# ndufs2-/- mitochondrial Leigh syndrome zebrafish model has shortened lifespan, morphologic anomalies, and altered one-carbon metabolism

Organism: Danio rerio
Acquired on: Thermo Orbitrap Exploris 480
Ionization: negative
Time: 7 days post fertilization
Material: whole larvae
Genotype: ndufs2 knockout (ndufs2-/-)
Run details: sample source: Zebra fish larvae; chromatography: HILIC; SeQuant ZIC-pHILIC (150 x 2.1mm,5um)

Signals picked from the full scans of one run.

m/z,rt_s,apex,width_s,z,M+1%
118.059,224,1.4e6,36,1,13
888.594,224,7.0e5,21,-,-
185.969,224,6.5e5,72,-,-
128.012,224,5.3e5,20,-,-
327.182,224,4.1e5,95,-,-
305.216,224,3.2e5,90,-,-
312.173,224,3.0e5,96,-,-
458.914,224,2.7e5,29,-,-
161.063,224,2.2e5,39,-,-
203.033,224,2.1e5,40,-,-
201.943,224,2.1e5,56,-,-
506.891,224,1.9e5,107,-,-
544.846,224,1.7e5,102,-,-
174.057,224,1.7e5,87,-,-
794.549,225,2.2e6,54,-,-
248.081,225,1.6e6,95,2,26
308.118,225,4.1e5,102,-,-
846.625,225,3.5e5,69,-,-
294.180,225,3.1e5,72,-,-
174.041,225,3.0e5,180,-,-
237.125,225,3.0e5,117,-,-
496.869,225,2.7e5,33,-,-
768.534,225,2.4e5,16,-,-
117.057,225,2.4e5,13,-,-
766.518,225,2.3e5,43,-,-
187.966,225,2.3e5,69,-,-
737.539,225,2.2e5,103,-,-
821.567,225,2.1e5,19,-,-
542.849,225,2.0e5,62,-,-
842.530,225,1.8e5,33,-,-
805.582,225,1.8e5,46,-,-
900.597,225,1.7e5,62,-,-
196.065,225,1.7e5,113,-,-
273.054,227,1.1e6,123,-,-
145.051,227,8.6e5,53,-,-
233.097,227,3.4e5,16,-,-
192.051,227,1.8e5,67,-,-
514.286,227,1.8e5,26,-,-
842.594,227,1.5e5,50,-,-
277.084,228,1.1e6,132,-,-
208.986,228,6.2e5,107,-,-
119.976,228,6.0e5,19,-,-
236.043,228,5.9e5,36,-,-
192.034,228,5.6e5,42,-,-
844.610,228,2.9e5,106,-,-
255.236,228,1.8e5,13,-,-
248.097,228,1.5e5,116,-,-
239.141,228,1.5e5,155,-,-
99.009,230,5.5e5,41,-,-
221.052,230,2.8e5,31,-,-
199.171,230,2.6e5,176,-,-
102.028,230,2.4e5,27,-,-
247.113,230,2.3e5,16,-,-
210.983,230,1.9e5,106,-,-
238.059,231,2.2e6,41,-,-
188.093,231,1.6e6,69,-,-
237.092,231,1.8e5,36,-,-
151.041,231,1.8e5,46,-,-
199.062,233,1.9e5,13,-,-
189.077,234,1.6e5,53,-,-
189.097,235,1.9e5,42,-,-
318.981,235,1.9e5,160,-,-
230.014,237,2.4e5,40,-,-
215.141,237,2.3e5,24,-,-
92.928,237,2.2e5,30,-,-
239.062,237,2.2e5,36,-,-
94.925,237,1.6e5,34,-,-
210.008,238,8.5e5,29,-,-
820.600,240,5.4e5,70,-,-
849.580,240,1.6e5,23,-,-
257.240,241,1.6e5,10,-,-
133.051,243,1.6e5,27,-,-
204.053,247,3.1e5,34,-,-
309.096,248,2.7e5,42,-,-
300.194,250,1.6e5,34,-,-
257.240,253,1.5e5,10,-,-
83.050,254,2.4e5,34,-,-
80.965,254,1.9e5,20,-,-
762.587,255,1.7e5,113,-,-
135.988,255,1.6e5,19,-,-
124.002,257,8.0e5,126,-,-
152.018,258,2.3e5,20,-,-
134.048,261,5.6e5,43,-,-
326.112,264,4.2e5,40,-,-
266.090,265,1.9e5,42,-,-
302.067,267,8.2e5,43,-,-
741.904,267,2.8e5,13,2,74
304.064,267,2.3e5,46,-,-
272.130,268,6.5e5,135,1,18
283.268,268,2.1e5,9,-,-
224.166,268,1.9e5,23,-,-
272.162,268,1.6e5,20,-,-
136.992,271,2.2e5,17,-,-
531.301,271,1.5e5,6,-,-
158.083,273,1.1e6,103,-,-
147.067,273,7.9e5,21,-,-
720.899,273,6.4e5,13,2,83
523.256,273,5.4e5,13,1,32
219.081,273,2.4e5,14,-,-
254.992,273,2.2e5,30,-,-
249.089,273,1.8e5,61,-,-
295.082,274,1.5e6,6,-,-
89.025,274,1.4e6,14,-,-
176.039,274,1.1e6,20,-,-
85.030,274,9.8e5,19,-,-
234.081,274,9.1e5,23,-,-
279.040,274,8.2e5,6,-,-
227.141,274,5.5e5,20,1,16
186.114,274,5.2e5,26,-,-
232.029,274,4.4e5,14,-,-
468.240,274,2.8e5,16,-,-
170.083,274,2.1e5,14,-,-
258.114,274,2.0e5,23,-,-
273.110,274,1.9e5,20,-,-
145.087,274,1.7e5,43,-,-
759.290,274,1.7e5,20,-,-
734.915,274,1.6e5,7,-,-
324.194,274,1.5e5,19,-,-
352.044,275,7.8e5,53,1,11
482.256,275,6.9e5,10,2,49
481.248,275,5.9e5,9,2,52
177.023,275,5.4e5,4,-,-
201.125,275,3.2e5,14,-,-
612.161,275,2.9e5,6,-,-
480.240,275,2.6e5,21,-,-
445.085,277,5.4e5,34,1,22
461.059,277,3.3e5,30,-,-
458.092,277,2.1e5,11,-,-
728.897,277,1.8e5,29,-,-
474.065,277,1.6e5,10,-,-
628.134,277,1.6e5,11,-,-
294.079,278,1.4e6,7,-,-
145.015,278,1.1e6,16,-,-
177.023,278,8.2e5,11,-,-
164.058,280,1.1e6,16,-,-
294.077,280,6.2e5,6,-,-
296.086,280,4.4e5,7,-,-
127.004,280,3.6e5,20,-,-
302.977,280,3.0e5,6,-,-
272.041,280,1.7e5,30,-,-
294.069,280,1.7e5,9,-,-
467.232,280,1.7e5,37,-,-
167.932,280,1.6e5,14,-,-
392.062,281,9.1e5,20,1,17
482.256,281,6.3e5,11,-,-
481.248,281,4.4e5,17,-,-
416.003,281,3.8e5,11,-,-
402.026,281,3.3e5,11,-,-
190.895,281,3.2e5,9,-,-
1053.665,281,2.3e5,17,-,-
359.073,281,1.9e5,17,-,-
256.971,281,1.7e5,14,-,-
762.159,281,1.6e5,14,-,-
633.142,281,1.6e5,11,-,-
338.035,281,1.4e5,7,-,-
112.052,283,1.6e6,6,-,-
400.029,283,1.1e6,11,-,-
906.252,283,3.6e5,14,1,51
294.096,283,3.2e5,11,-,-
717.103,283,2.3e5,6,-,-
336.038,283,2.2e5,6,-,-
629.132,283,2.0e5,11,-,-
733.077,283,1.7e5,9,-,-
418.000,283,1.7e5,6,-,-
709.137,283,1.5e5,13,-,-
834.344,283,1.5e5,9,-,-
203.057,284,2.3e6,4,-,-
330.062,284,9.0e5,14,-,-
188.898,284,5.8e5,10,-,-
180.034,284,3.0e5,18,-,-
440.107,284,2.8e5,11,-,-
922.226,284,2.0e5,16,1,45
82.955,284,1.9e5,9,-,-
84.959,284,1.6e5,11,-,-
279.040,285,1.9e6,11,-,-
379.044,285,4.8e5,10,-,-
332.059,285,4.3e5,24,-,-
285.271,285,2.6e5,13,-,-
226.777,285,2.4e5,26,-,-
550.083,285,1.7e5,21,-,-
150.043,285,1.6e5,14,-,-
627.133,287,1.6e6,21,1,28
539.251,287,1.5e6,26,1,32
178.038,287,1.3e6,10,-,-
590.174,287,1.1e6,16,-,-
537.235,287,6.6e5,21,1,28
534.109,287,3.2e5,17,-,-
494.256,287,2.5e5,20,2,73
929.237,287,2.4e5,13,-,-
538.155,287,2.0e5,10,-,-
157.062,287,2.0e5,26,-,-
110.976,287,1.9e5,10,-,-
468.742,287,1.8e5,30,-,-
301.166,287,1.7e5,31,-,-
110.025,287,1.7e5,31,-,-
267.234,287,1.6e5,124,-,-
281.037,288,9.4e5,13,-,-
207.040,288,6.9e5,20,-,-
126.056,288,4.6e5,17,-,-
322.038,288,3.8e5,14,-,-
887.954,288,2.6e5,11,2,67
226.778,288,1.9e5,23,-,-
554.156,288,1.8e5,11,-,-
575.179,288,1.5e5,10,-,-
406.068,288,1.5e5,10,-,-
332.050,288,1.5e5,20,-,-
330.062,290,1.5e6,11,1,13
294.074,290,3.9e5,20,-,-
901.468,290,3.2e5,23,2,84
906.460,290,3.0e5,30,2,100
303.084,290,2.5e5,18,-,-
280.043,290,2.3e5,14,-,-
233.009,290,2.0e5,17,-,-
685.092,290,1.8e5,18,-,-
195.088,290,1.6e5,13,-,-
452.106,291,2.3e6,17,1,18
224.060,291,1.8e6,7,1,11
85.005,291,1.6e6,79,-,-
294.092,291,1.3e6,20,1,25
280.087,291,1.2e6,13,-,-
178.038,291,1.1e6,9,-,-
468.080,291,1.0e6,14,1,19
944.208,291,5.3e5,16,1,39
928.234,291,4.8e5,17,-,-
306.059,291,4.1e5,14,-,-
231.136,291,3.9e5,30,-,-
294.100,291,2.9e5,16,-,-
245.079,291,2.9e5,16,-,-
251.079,291,2.8e5,17,-,-
282.253,291,2.7e5,9,-,-
92.026,291,2.3e5,21,-,-
294.065,291,2.0e5,19,-,-
669.118,291,1.8e5,23,-,-
157.014,291,1.5e5,106,-,-
474.166,291,1.5e5,16,-,-
171.020,291,1.5e5,60,-,-
235.067,293,1.5e6,20,1,7
320.041,293,7.8e5,16,1,14
217.035,293,6.1e5,16,-,-
206.069,293,5.9e5,20,-,-
294.098,293,5.6e5,11,-,-
309.026,293,4.6e5,14,-,-
277.087,293,4.3e5,10,-,-
358.084,293,4.2e5,17,-,-
294.071,293,4.1e5,9,-,-
216.053,293,3.7e5,16,-,-
368.018,293,3.1e5,33,-,-
432.644,293,2.8e5,20,2,42
213.125,293,2.3e5,13,-,-
227.104,293,2.2e5,13,-,-
693.163,293,2.2e5,23,-,-
894.612,293,1.9e5,14,-,-
379.101,293,1.8e5,11,-,-
870.228,293,1.8e5,11,-,-
174.078,293,1.7e5,23,-,-
519.153,293,1.7e5,9,-,-
494.256,293,1.6e5,23,-,-
294.080,294,2.3e6,11,-,-
354.041,294,2.9e5,34,-,-
131.072,294,2.1e5,21,-,-
218.069,294,1.7e5,19,-,-
160.936,294,1.5e5,7,-,-
224.060,295,2.3e6,7,1,9
294.081,295,1.4e6,9,-,-
136.029,295,6.7e5,17,-,-
236.075,295,5.2e5,11,-,-
532.169,295,3.9e5,14,-,-
188.093,295,2.6e5,14,-,-
286.031,295,2.6e5,19,-,-
285.272,295,2.4e5,14,-,-
711.175,295,1.7e5,9,-,-
185.010,297,1.3e6,6,-,-
553.154,297,1.3e6,17,1,25
299.075,297,1.2e6,14,1,9
115.040,297,1.1e6,6,-,-
161.046,297,7.2e5,19,-,-
569.128,297,5.6e5,14,1,24
272.056,297,5.2e5,14,-,-
482.256,297,4.5e5,19,1,38
218.104,297,4.4e5,13,-,-
159.067,297,4.0e5,11,-,-
171.008,297,4.0e5,19,-,-
285.087,297,3.9e5,17,-,-
99.009,297,3.3e5,10,-,-
249.110,297,2.6e5,16,-,-
138.056,297,2.1e5,9,-,-
219.099,297,1.8e5,16,-,-
886.202,297,1.5e5,13,-,-
89.025,298,1.7e6,29,-,-
237.077,298,1.6e6,14,1,11
394.100,298,1.0e6,13,1,17
293.053,298,8.9e5,14,-,-
159.030,298,8.8e5,17,-,-
318.083,298,6.1e5,17,-,-
294.038,298,5.3e5,14,-,-
495.148,298,5.0e5,11,1,29
387.079,298,4.1e5,14,-,-
410.074,298,4.0e5,13,-,-
144.067,298,4.0e5,13,-,-
98.025,298,3.7e5,23,-,-
887.452,298,3.4e5,29,-,-
244.099,298,2.5e5,10,-,-
403.221,298,2.0e5,14,-,-
191.045,298,1.9e5,16,-,-
305.126,298,1.6e5,13,-,-
257.240,298,1.6e5,17,-,-
122.025,298,1.6e5,40,-,-
321.057,298,1.6e5,13,-,-
175.025,300,2.2e6,13,1,10
252.088,300,1.3e6,14,1,15
210.045,300,5.7e5,10,-,-
184.002,300,5.3e5,13,-,-
587.162,300,3.0e5,13,-,-
192.990,300,2.5e5,16,-,-
296.035,300,2.0e5,17,-,-
243.161,300,2.0e5,20,-,-
334.057,300,1.8e5,16,-,-
182.989,300,1.8e5,14,-,-
302.005,300,1.7e5,17,-,-
403.053,300,1.6e5,14,-,-
511.122,300,1.6e5,9,-,-
117.056,301,1.0e6,11,1,7
201.125,301,4.5e5,13,-,-
236.076,301,2.9e5,7,-,-
191.083,301,2.4e5,13,-,-
232.120,301,2.3e5,16,-,-
186.013,301,1.7e5,10,-,-
213.150,301,1.6e5,113,-,-
365.097,301,1.5e5,14,-,-
115.004,303,1.9e6,10,-,-
362.109,303,5.0e5,9,-,-
103.039,303,3.5e5,9,-,-
114.020,303,1.6e5,195,-,-
261.061,304,3.2e5,9,-,-
207.014,304,1.7e5,14,-,-
232.048,304,1.7e5,14,-,-
203.074,305,1.4e6,14,1,10
158.046,305,1.3e6,13,1,8
170.021,305,8.7e5,9,-,-
147.048,305,3.3e5,17,-,-
201.018,305,3.1e5,10,-,-
245.044,305,3.0e5,9,-,-
277.057,305,2.3e5,13,-,-
303.003,305,2.3e5,7,-,-
266.079,305,2.2e5,11,-,-
254.040,305,1.9e5,13,-,-
229.090,305,1.9e5,7,-,-
207.088,305,1.9e5,10,-,-
229.070,307,8.5e5,10,1,14
471.151,307,4.0e5,9,-,-
149.043,307,3.7e5,11,-,-
160.999,307,2.5e5,10,-,-
284.992,307,2.0e5,10,-,-
112.041,307,2.0e5,47,-,-
249.044,307,1.7e5,6,-,-
467.158,307,1.5e5,13,-,-
101.025,308,1.5e6,17,-,-
185.044,308,1.2e6,11,-,-
420.115,308,7.2e5,13,1,18
202.077,308,3.8e5,14,-,-
216.053,308,3.4e5,7,-,-
213.039,308,2.1e5,7,-,-
190.037,308,1.9e5,10,-,-
469.335,308,1.5e5,14,-,-
187.109,310,5.1e5,16,-,-
436.089,310,2.9e5,10,-,-
530.159,310,2.8e5,7,-,-
162.024,310,2.4e5,14,-,-
168.028,310,1.8e5,13,-,-
204.067,310,1.7e5,11,-,-
128.040,310,1.4e5,17,-,-
192.053,311,5.1e5,19,-,-
379.063,311,3.2e5,49,-,-
234.060,311,3.2e5,6,-,-
404.083,311,2.2e5,9,-,-
234.069,311,2.0e5,16,-,-
257.240,311,1.5e5,13,-,-
590.181,313,5.4e5,9,-,-
482.256,313,3.2e5,23,-,-
551.138,313,2.5e5,14,-,-
179.036,313,2.2e5,14,-,-
350.075,313,1.8e5,10,-,-
270.041,313,1.8e5,14,-,-
529.156,314,2.0e6,14,1,27
469.135,314,1.7e6,11,1,18
211.062,314,1.2e6,11,1,11
112.986,314,1.0e6,46,-,-
294.091,314,2.4e5,14,-,-
405.092,314,2.3e5,13,-,-
192.034,314,1.7e5,23,-,-
465.114,314,1.6e5,9,-,-
128.036,315,2.2e6,10,-,-
180.053,315,4.7e5,16,-,-
92.975,315,2.1e5,11,-,-
188.093,315,1.6e5,20,-,-
101.025,317,2.0e6,14,-,-
235.061,317,8.7e5,20,1,13
234.060,317,3.6e5,12,-,-
164.003,317,2.3e5,14,-,-
160.008,317,2.2e5,13,-,-
